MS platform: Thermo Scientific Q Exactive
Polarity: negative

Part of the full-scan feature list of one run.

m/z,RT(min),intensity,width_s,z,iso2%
732.015,16.80,3.0e5,1,-,-
554.459,16.80,2.3e5,2,-,-
143.999,16.80,2.3e5,3,-,-
660.953,16.80,2.3e5,2,-,-
636.953,16.80,1.2e5,5,-,-
550.949,16.80,4.5e5,19,-,-
283.961,16.80,2.6e5,6,-,-
141.195,16.80,2.0e5,2,-,-
510.962,16.80,1.8e5,2,-,-
242.965,16.80,1.7e5,9,-,-
573.955,16.81,2.6e5,4,-,-
83.025,16.81,6.2e5,1,-,-
86.025,16.81,2.0e5,2,-,-
396.971,16.81,1.2e5,5,-,-
639.955,16.82,4.0e5,4,-,-
729.944,16.82,2.6e5,3,-,-
840.970,16.82,2.1e5,3,-,-
480.968,16.82,2.0e5,2,-,-
516.951,16.83,6.7e5,15,-,-
512.957,16.83,4.2e5,4,-,-
554.014,16.83,4.2e5,3,-,-
565.968,16.83,3.7e5,2,-,-
759.962,16.83,3.1e5,1,-,-
614.957,16.83,3.0e5,2,-,-
704.919,16.83,2.6e5,2,-,-
557.952,16.83,2.4e5,7,-,-
616.994,16.83,2.2e5,4,-,-
524.966,16.83,2.0e5,6,-,-
884.956,16.83,1.8e5,4,-,-
595.949,16.83,1.2e5,3,-,-
811.948,16.84,2.4e5,6,-,-
712.962,16.84,5.2e5,11,-,-
692.971,16.84,3.8e5,2,-,-
483.965,16.84,3.2e5,4,-,-
509.967,16.84,3.0e5,9,-,-
651.011,16.84,2.4e5,6,-,-
203.032,16.84,2.2e5,3,-,-
106.041,16.85,9.0e5,4,-,-
141.051,16.85,3.5e5,6,-,-
677.465,16.85,2.8e5,2,-,-
776.005,16.85,2.5e5,2,-,-
881.969,16.85,2.3e5,2,-,-
876.968,16.85,1.3e5,5,-,-
388.984,16.85,1.3e5,3,-,-
305.188,16.85,5.2e5,5,-,-
340.989,16.85,2.4e5,9,-,-
390.000,16.86,3.5e5,4,-,-
306.019,16.86,6.4e5,9,-,-
451.987,16.86,3.8e5,2,-,-
97.027,16.86,2.9e5,2,-,-
763.959,16.86,2.6e5,3,-,-
521.969,16.86,2.3e5,5,-,-
901.937,16.86,2.2e5,2,-,-
647.944,16.86,1.8e5,11,-,-
706.983,16.86,1.3e5,3,-,-
616.986,16.87,2.9e5,3,-,-
424.982,16.87,2.6e5,5,-,-
718.959,16.87,2.3e5,4,-,-
118.041,16.87,1.3e5,3,-,-
643.977,16.87,4.0e5,1,-,-
143.999,16.87,2.7e5,2,-,-
109.041,16.88,5.0e5,4,-,-
652.964,16.88,2.5e5,2,-,-
795.971,16.88,2.2e5,2,-,-
87.045,16.88,2.3e5,5,-,-
602.949,16.88,2.1e5,6,-,-
770.947,16.89,5.6e5,13,-,-
606.971,16.89,4.0e5,3,-,-
624.482,16.89,3.9e5,3,-,-
594.961,16.89,5.8e5,16,2,-
845.963,16.89,3.8e5,2,-,-
802.952,16.89,3.4e5,2,-,-
534.980,16.89,3.2e5,5,-,-
684.951,16.89,2.9e5,2,-,-
95.025,16.89,2.7e5,3,-,-
676.991,16.89,2.0e5,3,-,-
323.002,16.89,1.6e5,2,-,-
710.479,16.90,4.0e5,2,-,-
665.982,16.90,3.3e5,3,-,-
653.002,16.90,3.3e5,2,-,-
544.940,16.90,2.7e5,5,-,-
304.857,16.90,6.1e5,8,-,-
553.959,16.90,5.6e5,4,-,-
562.971,16.90,3.8e5,4,-,-
494.995,16.90,3.7e5,2,-,-
713.969,16.90,3.7e5,2,-,-
812.940,16.90,1.4e5,3,-,-
800.966,16.90,1.3e5,3,-,-
92.025,16.90,1.3e5,2,-,-
619.020,16.90,1.3e5,2,-,-
83.025,16.91,5.2e5,2,-,-
606.998,16.91,4.8e5,23,-,-
463.969,16.91,4.2e5,4,-,-
505.472,16.91,2.6e5,2,-,-
882.471,16.91,2.5e5,2,-,-
841.967,16.91,2.3e5,2,-,-
113.993,16.91,2.1e5,3,-,-
525.998,16.91,2.1e5,2,-,-
669.968,16.91,1.2e5,3,-,-
369.980,16.91,2.5e5,6,-,-
179.976,16.91,1.3e5,3,-,-
520.973,16.92,3.9e5,4,-,-
838.956,16.92,3.5e5,3,-,-
977.020,16.92,3.0e5,3,-,-
733.013,16.92,2.9e5,2,-,-
181.087,16.92,2.3e5,20,-,-
733.940,16.92,2.3e5,2,-,-
345.220,16.92,1.2e5,16,-,-
471.984,16.92,4.4e5,6,-,-
546.473,16.92,3.4e5,2,-,-
459.094,16.92,3.1e5,2,-,-
592.970,16.92,3.0e5,7,-,-
583.982,16.92,3.0e5,4,-,-
759.960,16.92,2.1e5,3,-,-
306.982,16.92,1.2e5,4,-,-
755.975,16.93,4.5e5,7,-,-
688.972,16.93,3.2e5,3,-,-
674.974,16.93,3.1e5,3,-,-
735.506,16.93,2.9e5,4,-,-
638.947,16.93,2.5e5,7,-,-
245.997,16.93,1.3e5,2,-,-
118.970,16.93,5.2e5,15,-,-
714.955,16.93,4.1e5,4,-,-
156.001,16.93,3.4e5,7,-,-
545.972,16.94,9.3e5,10,-,-
365.964,16.94,2.9e5,3,-,-
116.929,16.94,1.4e5,10,-,-
636.491,16.94,1.3e5,3,-,-
840.969,16.94,4.6e5,4,-,-
553.959,16.94,3.9e5,3,-,-
809.521,16.94,3.6e5,2,-,-
943.940,16.94,2.9e5,3,-,-
715.537,16.94,2.9e5,2,-,-
781.001,16.94,1.5e5,4,-,-
140.009,16.94,1.3e5,2,-,-
992.994,16.94,1.3e5,2,-,-
635.962,16.95,8.0e5,13,-,-
725.952,16.95,3.1e5,4,-,-
764.026,16.95,2.9e5,2,-,-
158.994,16.95,2.6e5,4,-,-
741.007,16.95,2.6e5,4,-,-
674.537,16.95,2.2e5,6,-,-
614.958,16.95,1.7e5,8,-,-
771.946,16.96,2.5e5,3,-,-
504.971,16.96,6.4e5,5,-,-
451.988,16.96,3.9e5,2,-,-
307.997,16.96,3.8e5,8,-,-
720.950,16.96,3.1e5,2,-,-
524.967,16.96,2.5e5,4,-,-
468.697,16.96,1.5e5,4,-,-
103.040,16.96,1.4e5,7,-,-
677.959,16.96,1.4e5,3,-,-
576.483,16.96,1.3e5,2,-,-
125.993,16.96,1.3e5,3,-,-
631.967,16.97,4.3e5,2,-,-
493.491,16.97,3.8e5,3,-,-
330.999,16.97,3.3e5,3,-,-
694.505,16.97,3.2e5,4,-,-
718.958,16.97,3.0e5,2,-,-
480.968,16.97,2.5e5,2,-,-
894.451,16.97,2.3e5,2,-,-
962.046,16.97,1.3e5,3,-,-
633.980,16.97,1.2e5,5,-,-
106.041,16.97,7.5e5,2,-,-
141.966,16.97,4.2e5,6,-,-
377.091,16.97,3.7e5,6,-,-
768.520,16.97,3.5e5,2,-,-
636.993,16.97,3.4e5,2,-,-
109.041,16.97,3.3e5,3,-,-
841.967,16.97,2.7e5,3,-,-
374.005,16.97,2.5e5,5,-,-
626.943,16.97,2.4e5,2,-,-
98.025,16.97,2.3e5,5,-,-
563.013,16.98,6.4e5,5,-,-
677.465,16.98,3.3e5,3,-,-
513.487,16.98,3.1e5,2,-,-
923.471,16.98,2.4e5,2,-,-
740.976,16.98,7.3e5,43,-,-
587.475,16.98,5.4e5,2,-,-
595.491,16.98,3.9e5,3,-,-
512.957,16.98,3.5e5,2,-,-
323.002,16.98,2.7e5,3,-,-
756.980,16.98,2.6e5,4,-,-
874.982,16.98,1.5e5,2,-,-
345.220,16.98,1.5e5,4,-,-
992.993,16.98,1.4e5,1,-,-
295.089,16.99,4.5e5,14,-,-
171.027,16.99,2.9e5,6,-,-
833.978,16.99,2.6e5,3,-,-
636.492,16.99,2.5e5,3,-,-
504.996,16.99,2.3e5,4,-,-
262.874,16.99,2.0e5,27,-,-
710.970,16.99,3.4e5,3,-,-
226.027,16.99,2.8e5,8,-,-
87.045,16.99,1.3e5,5,-,-
628.477,17.00,6.5e5,1,-,-
554.488,17.00,4.9e5,3,-,-
616.997,17.00,4.8e5,3,-,-
591.970,17.00,4.7e5,9,-,-
546.473,17.00,3.8e5,2,-,-
